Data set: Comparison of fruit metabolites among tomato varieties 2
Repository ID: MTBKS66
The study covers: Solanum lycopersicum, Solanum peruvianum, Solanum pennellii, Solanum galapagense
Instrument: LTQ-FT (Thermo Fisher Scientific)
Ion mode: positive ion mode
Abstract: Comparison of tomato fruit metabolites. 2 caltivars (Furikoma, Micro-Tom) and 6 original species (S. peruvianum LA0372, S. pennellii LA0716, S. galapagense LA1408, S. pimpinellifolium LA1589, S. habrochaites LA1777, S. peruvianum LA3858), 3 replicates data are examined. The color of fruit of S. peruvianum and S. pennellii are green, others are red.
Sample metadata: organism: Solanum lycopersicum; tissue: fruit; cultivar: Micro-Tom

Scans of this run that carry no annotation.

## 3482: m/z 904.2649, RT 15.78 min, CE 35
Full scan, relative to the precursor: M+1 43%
273.106; 8
308.084; 52
341.120; 2
434.828; 5
470.125; 8
579.930; 11
613.037; 7
742.002; 100
774.993; 5
829.147; 4

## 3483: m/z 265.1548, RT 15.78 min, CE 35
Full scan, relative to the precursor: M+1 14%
98.088; 3
114.119; 11
115.145; 8
152.118; 8
177.100; 77
206.137; 20
248.131; 100

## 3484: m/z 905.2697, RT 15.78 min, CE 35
273.098; 10
274.185; 5
290.273; 2
308.163; 38
309.206; 21
341.360; 3
434.981; 2
436.054; 3
470.175; 7
471.215; 5
575.002; 2
579.954; 6
580.986; 9
613.139; 4
613.962; 7
741.994; 16
743.030; 100
775.815; 5
830.091; 3
869.047; 2
887.036; 2

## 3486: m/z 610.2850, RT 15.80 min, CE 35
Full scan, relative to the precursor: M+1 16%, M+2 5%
195.111; 19
196.177; 6
236.196; 8
237.299; 5
337.297; 2
365.174; 6
366.243; 13
368.248; 6
369.239; 9
397.206; 48
398.295; 100
434.054; 2
435.223; 5
436.260; 5
437.283; 12
448.182; 49
449.218; 99
578.236; 43
592.290; 3
593.357; 5

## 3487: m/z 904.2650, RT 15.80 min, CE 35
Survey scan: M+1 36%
273.136; 11
308.039; 51
341.199; 3
412.132; 2
434.764; 5
470.124; 6
574.226; 3
580.040; 13
612.953; 11
667.174; 2
742.010; 100
774.990; 5
886.078; 2

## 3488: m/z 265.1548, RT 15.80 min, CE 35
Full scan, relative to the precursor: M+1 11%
89.087; 6
98.102; 3
114.104; 12
115.090; 9
152.064; 8
177.040; 78
206.246; 20
248.170; 100

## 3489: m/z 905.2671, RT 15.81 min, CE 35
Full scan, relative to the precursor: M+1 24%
273.124; 7
274.296; 5
308.112; 41
309.166; 19
341.187; 3
342.109; 2
435.009; 3
435.996; 3
470.099; 5
471.204; 6
574.284; 2
575.187; 2
580.022; 5
581.089; 9
612.937; 4
614.012; 8
742.165; 30
743.056; 100
776.134; 6
830.094; 3

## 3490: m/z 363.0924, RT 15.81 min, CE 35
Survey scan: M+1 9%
115.152; 69
127.141; 11
166.075; 8
171.145; 4
183.172; 4
184.205; 24
201.009; 4
208.149; 2
213.113; 33
231.122; 100
238.770; 12
273.045; 3
282.175; 3
283.162; 7
289.323; 4
291.308; 4
293.355; 3
300.943; 2
303.269; 13
305.170; 7
309.366; 2
314.020; 8
317.237; 19
319.061; 2
327.113; 90
335.216; 8
345.020; 76
348.149; 5
354.171; 5

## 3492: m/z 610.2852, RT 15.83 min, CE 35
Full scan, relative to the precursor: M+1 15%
174.123; 2
195.084; 14
196.136; 8
236.197; 6
237.285; 3
337.311; 3
365.251; 4
366.200; 11
368.175; 6
369.222; 12
397.245; 43
398.295; 100
405.359; 2
435.278; 4
436.161; 9
437.207; 13
448.228; 50
449.272; 88
561.332; 3
577.611; 3
578.284; 31
592.238; 3
593.247; 5

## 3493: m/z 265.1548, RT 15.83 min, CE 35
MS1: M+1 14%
114.126; 14
115.125; 8
152.157; 7
177.102; 81
206.164; 23
248.107; 100

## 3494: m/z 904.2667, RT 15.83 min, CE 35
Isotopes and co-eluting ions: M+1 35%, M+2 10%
273.143; 10
308.147; 58
341.291; 2
412.224; 3
434.966; 6
470.170; 9
574.170; 4
580.035; 16
613.029; 10
742.021; 100
775.060; 6
829.219; 3
886.010; 3

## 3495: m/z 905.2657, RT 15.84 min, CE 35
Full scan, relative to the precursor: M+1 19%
273.189; 12
274.118; 7
303.171; 4
308.148; 65
309.193; 17
341.144; 3
345.214; 2
435.015; 18
436.051; 3
465.000; 5
470.164; 8
471.075; 2
574.135; 3
575.131; 3
579.612; 3
580.377; 13
581.156; 6
596.917; 3
612.961; 12
613.922; 6
668.277; 3
741.977; 69
742.946; 100
774.884; 4
775.901; 6
785.241; 2
829.184; 2
830.084; 2
869.027; 3
894.466; 3

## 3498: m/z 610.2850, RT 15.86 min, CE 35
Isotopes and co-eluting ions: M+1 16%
195.147; 11
196.170; 6
236.162; 5
237.225; 3
365.244; 6
366.298; 11
367.393; 3
368.172; 8
369.205; 8
397.210; 37
398.230; 92
434.173; 2
435.322; 5
436.286; 7
437.253; 9
448.146; 40
449.184; 100
561.216; 2
577.178; 3
578.315; 34
592.280; 5
593.328; 4

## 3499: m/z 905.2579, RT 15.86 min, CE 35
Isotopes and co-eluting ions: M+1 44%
273.098; 14
302.985; 4
308.130; 51
309.213; 14
315.200; 3
341.183; 2
344.998; 3
435.092; 19
436.172; 4
464.968; 13
470.150; 14
471.190; 2
573.952; 3
579.855; 18
580.914; 6
596.956; 6
610.970; 3
612.916; 6
613.930; 10
724.339; 2
725.122; 3
742.037; 100
743.001; 45
772.849; 4
775.140; 8
776.011; 2
888.385; 2

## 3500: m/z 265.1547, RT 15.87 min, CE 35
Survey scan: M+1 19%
98.113; 3
114.084; 14
115.148; 10
152.143; 8
177.147; 84
206.159; 18
248.181; 100

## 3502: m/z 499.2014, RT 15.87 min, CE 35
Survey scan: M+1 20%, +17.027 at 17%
174.028; 4
175.094; 5
215.999; 11
262.209; 12
281.983; 8
295.147; 5
296.137; 4
301.078; 10
302.329; 6
307.986; 7
337.307; 100
363.121; 12
367.194; 4
369.217; 10
370.122; 4
378.130; 10
378.916; 13
394.283; 4
398.385; 19
399.063; 57
417.407; 37
418.383; 8
421.332; 4
440.461; 5
442.473; 31
443.374; 16
447.834; 12
454.065; 6
457.540; 4
460.310; 24
463.301; 44
471.037; 12
476.806; 34
481.231; 19
486.944; 16
489.744; 21

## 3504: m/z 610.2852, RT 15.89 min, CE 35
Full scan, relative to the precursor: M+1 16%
195.045; 15
196.159; 7
236.103; 8
237.138; 3
337.141; 3
365.215; 7
366.282; 11
368.321; 4
369.288; 11
381.358; 4
397.199; 43
398.211; 100
405.167; 2
435.356; 2
436.206; 6
437.176; 9
448.177; 42
449.216; 90
577.263; 2
578.293; 35
592.307; 4
593.193; 4

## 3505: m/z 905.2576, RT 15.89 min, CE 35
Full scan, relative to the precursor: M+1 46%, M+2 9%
273.073; 5
274.192; 6
285.130; 4
303.083; 19
308.006; 84
309.088; 12
314.913; 6
345.226; 3
381.178; 4
386.157; 5
386.983; 11
435.109; 34
452.164; 4
465.049; 31
470.036; 13
471.115; 4
506.973; 8
562.119; 7
579.942; 20
580.888; 6
597.065; 11
610.971; 4
612.728; 13
613.845; 5
627.067; 4
668.370; 4
741.951; 100
743.148; 93
759.149; 8
772.763; 13
774.870; 4
776.210; 5
829.294; 3
869.232; 6
885.984; 8
886.991; 6

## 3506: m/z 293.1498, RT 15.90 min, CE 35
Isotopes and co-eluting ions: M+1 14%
126.129; 3
129.131; 12
147.124; 100
155.061; 3
173.169; 5
229.994; 58
247.074; 14
257.152; 4
275.150; 24

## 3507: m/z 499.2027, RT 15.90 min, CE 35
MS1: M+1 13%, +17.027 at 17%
157.120; 29
164.183; 19
170.964; 11
262.315; 11
305.084; 38
307.673; 26
311.360; 18
312.952; 36
319.073; 63
320.253; 12
337.270; 97
340.736; 16
360.960; 12
363.111; 45
364.699; 19
372.217; 11
387.045; 11
393.131; 39
396.956; 24
397.929; 81
403.376; 31
412.993; 16
427.188; 29
430.379; 14
431.348; 50
433.486; 16
439.467; 12
450.811; 11
452.732; 28
461.731; 55
463.330; 62
470.226; 25
472.166; 19
473.690; 20
481.144; 100
489.659; 47

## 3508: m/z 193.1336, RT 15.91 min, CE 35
176.158; 100

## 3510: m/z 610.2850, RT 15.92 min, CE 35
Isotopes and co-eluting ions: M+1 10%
195.121; 14
196.164; 5
236.184; 7
237.237; 3
349.224; 3
365.389; 5
366.263; 12
368.283; 6
369.265; 6
381.263; 2
397.208; 44
398.213; 100
414.417; 2
434.157; 3
435.281; 2
436.244; 6
437.127; 10
448.172; 46
449.183; 91
450.285; 2
578.360; 37
592.477; 3
593.275; 2

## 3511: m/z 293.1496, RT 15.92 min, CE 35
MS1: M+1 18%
126.150; 4
129.169; 11
147.165; 100
155.155; 4
173.178; 4
193.199; 6
229.992; 56
247.111; 14
257.151; 4
275.133; 28

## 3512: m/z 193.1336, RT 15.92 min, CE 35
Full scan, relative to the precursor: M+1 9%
176.106; 100

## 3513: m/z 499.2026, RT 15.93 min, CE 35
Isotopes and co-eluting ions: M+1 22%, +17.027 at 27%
175.152; 6
187.190; 7
206.184; 3
300.093; 2
301.064; 10
304.117; 4
313.304; 48
317.354; 3
318.389; 11
319.076; 21
320.187; 4
336.060; 12
337.286; 100
353.402; 10
354.177; 12
358.957; 6
377.371; 2
378.180; 8
380.421; 10
392.919; 19
397.937; 9
409.181; 3
411.347; 4
433.859; 7
437.222; 9
451.387; 2
457.257; 2
460.921; 40
461.541; 11
463.433; 12
481.308; 19
482.462; 9
489.861; 8

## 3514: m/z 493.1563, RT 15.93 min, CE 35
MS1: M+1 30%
325.180; 2
331.093; 3
355.030; 15
372.875; 8
379.101; 8
408.996; 8
421.070; 12
439.108; 16
457.081; 100
474.991; 88

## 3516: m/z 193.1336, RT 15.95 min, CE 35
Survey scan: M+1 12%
176.121; 100

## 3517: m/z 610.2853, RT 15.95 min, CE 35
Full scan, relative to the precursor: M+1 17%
195.084; 18
196.176; 5
224.184; 2
236.167; 7
237.238; 5
349.233; 2
365.176; 4
366.171; 17
368.253; 5
369.287; 11
397.244; 49
398.264; 100
414.245; 2
435.442; 3
436.278; 7
437.283; 13
448.359; 58
449.243; 99
577.371; 4
578.367; 38
592.339; 4
593.186; 3

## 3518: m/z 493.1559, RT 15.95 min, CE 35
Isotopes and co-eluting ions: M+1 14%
325.226; 2
355.030; 19
373.051; 8
379.135; 8
409.091; 8
421.027; 16
439.132; 19
457.023; 100
475.049; 91

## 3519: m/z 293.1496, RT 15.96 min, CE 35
126.075; 3
129.074; 13
147.097; 100
155.063; 3
173.165; 4
193.222; 25
229.993; 54
247.005; 12
257.184; 3
275.139; 32

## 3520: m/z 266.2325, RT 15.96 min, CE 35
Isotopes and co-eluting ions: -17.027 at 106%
138.146; 3
147.180; 4
162.125; 2
166.149; 9
167.049; 6
174.135; 6
175.059; 2
178.109; 13
195.230; 8
197.030; 2
202.056; 47
203.078; 3
205.992; 9
207.156; 6
218.199; 2
220.150; 33
221.083; 4
222.264; 8
223.069; 6
224.178; 5
225.028; 2
234.246; 17
238.051; 100
239.076; 9
243.237; 2
248.014; 9
249.143; 39

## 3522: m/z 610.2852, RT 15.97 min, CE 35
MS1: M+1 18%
195.066; 16
196.065; 8
236.155; 7
237.289; 4
365.279; 8
366.226; 16
368.290; 7
369.192; 8
397.226; 44
398.252; 100
405.128; 2
435.127; 3
436.187; 7
437.247; 15
448.244; 57
449.238; 94
577.413; 3
578.285; 35
592.126; 4
593.252; 4

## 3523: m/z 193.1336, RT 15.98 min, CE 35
176.111; 100

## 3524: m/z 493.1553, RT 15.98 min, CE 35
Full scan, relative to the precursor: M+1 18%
355.007; 19
373.044; 7
379.167; 9
409.191; 7
420.976; 16
439.128; 17
457.000; 100
474.985; 84

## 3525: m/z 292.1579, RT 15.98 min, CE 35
122.085; 5
153.177; 7
246.033; 14
274.110; 100
275.030; 4
283.122; 3

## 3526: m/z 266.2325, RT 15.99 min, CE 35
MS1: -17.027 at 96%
119.122; 11
130.075; 6
152.114; 2
166.061; 10
167.167; 8
173.988; 8
175.210; 2
177.142; 2
178.212; 5
195.099; 16
196.000; 2
202.021; 44
202.980; 4
206.030; 8
211.873; 2
220.002; 49
222.153; 3
223.154; 12
224.209; 5
234.089; 34
235.265; 3
237.975; 100
239.020; 8
242.762; 4
248.072; 17
249.233; 17
255.044; 4
256.928; 27
257.958; 32

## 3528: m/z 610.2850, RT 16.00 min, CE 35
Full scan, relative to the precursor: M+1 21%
195.130; 13
196.186; 6
236.230; 6
237.141; 5
355.240; 2
365.282; 5
366.338; 14
368.228; 5
369.270; 10
397.196; 43
398.222; 99
435.173; 2
436.221; 7
437.237; 12
448.209; 44
449.231; 100
578.294; 30
592.222; 5
593.292; 2

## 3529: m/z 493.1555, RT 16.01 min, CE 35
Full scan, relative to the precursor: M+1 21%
209.168; 3
210.045; 4
331.063; 4
355.022; 18
373.081; 9
379.105; 7
409.068; 7
421.103; 13
439.061; 19
457.007; 100
474.524; 7
475.137; 86

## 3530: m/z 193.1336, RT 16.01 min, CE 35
176.109; 100

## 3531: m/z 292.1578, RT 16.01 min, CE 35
122.011; 4
153.169; 7
171.143; 3
246.079; 16
256.152; 4
274.045; 100
275.025; 2
